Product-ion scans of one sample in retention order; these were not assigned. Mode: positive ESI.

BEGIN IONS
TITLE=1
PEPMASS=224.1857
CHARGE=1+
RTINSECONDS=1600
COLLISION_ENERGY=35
207.0419 100
END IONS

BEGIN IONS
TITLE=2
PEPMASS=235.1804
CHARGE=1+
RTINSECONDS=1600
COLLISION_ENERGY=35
86.0589 100
87.0585 54
151.1089 1
166.0867 12
194.9997 1
END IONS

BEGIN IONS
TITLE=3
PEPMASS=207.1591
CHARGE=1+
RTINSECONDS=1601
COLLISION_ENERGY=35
89.0059 28
101.0565 2
107.0834 2
119.0732 2
133.0665 57
145.0543 32
151.1164 100
152.1082 1
166.9801 2
189.1256 1
END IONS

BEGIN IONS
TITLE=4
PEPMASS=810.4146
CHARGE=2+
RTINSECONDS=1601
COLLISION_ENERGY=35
665.8271 12
666.6112 11
679.8347 49
680.5345 43
722.5941 19
736.3029 87
737.0900 100
788.0507 25
793.2045 10
802.0013 16
1065.3718 12
1164.4523 30
1165.5349 19
1221.4888 11
END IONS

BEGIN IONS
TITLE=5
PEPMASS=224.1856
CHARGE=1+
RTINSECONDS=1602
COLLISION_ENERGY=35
207.0650 100
END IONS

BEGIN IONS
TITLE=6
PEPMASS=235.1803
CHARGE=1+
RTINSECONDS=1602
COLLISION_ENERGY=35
86.0440 100
87.0717 53
151.0719 1
166.0897 13
218.1776 1
END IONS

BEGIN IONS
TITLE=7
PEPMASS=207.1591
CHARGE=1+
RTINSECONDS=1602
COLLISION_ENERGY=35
89.0510 31
101.0602 3
107.0919 2
119.1132 2
133.0853 54
145.0404 33
151.0362 100
163.0042 1
166.9036 2
189.0630 2
END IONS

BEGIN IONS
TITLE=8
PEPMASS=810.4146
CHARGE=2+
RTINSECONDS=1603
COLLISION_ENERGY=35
666.0403 11
679.8800 33
680.5766 30
722.2877 8
723.0644 8
736.5914 100
737.3714 13
788.0492 16
793.5600 7
801.9064 14
1065.4805 10
1164.4652 20
1165.4670 12
1221.5160 9
END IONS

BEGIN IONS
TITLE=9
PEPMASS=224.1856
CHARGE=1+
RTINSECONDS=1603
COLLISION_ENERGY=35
183.0285 1
205.0358 1
207.0588 100
END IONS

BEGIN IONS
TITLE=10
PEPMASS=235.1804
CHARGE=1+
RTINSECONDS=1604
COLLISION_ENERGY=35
86.0587 100
87.0519 53
151.0727 2
166.0290 13
END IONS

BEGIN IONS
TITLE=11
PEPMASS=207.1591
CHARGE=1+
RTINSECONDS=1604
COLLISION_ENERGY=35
89.0369 35
101.0578 3
107.1018 2
133.0162 54
134.1455 1
145.0803 35
151.0581 100
152.1287 2
166.9783 2
189.1167 1
END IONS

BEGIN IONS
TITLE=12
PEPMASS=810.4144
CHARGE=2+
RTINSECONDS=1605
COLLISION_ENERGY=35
666.1160 12
680.0585 48
681.0847 9
722.6620 14
736.5899 100
737.6055 15
787.8952 11
788.6509 8
793.1469 7
801.7256 13
1065.3922 7
1164.4363 18
1165.4771 11
1221.4280 7
END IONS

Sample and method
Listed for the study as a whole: Jatropha curcas, blank sample
Acquired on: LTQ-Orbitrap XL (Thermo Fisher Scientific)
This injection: organism: Jatropha curcas; isolate: KDRI2022_SE15_JC0003; dev stage: stage 3
Project: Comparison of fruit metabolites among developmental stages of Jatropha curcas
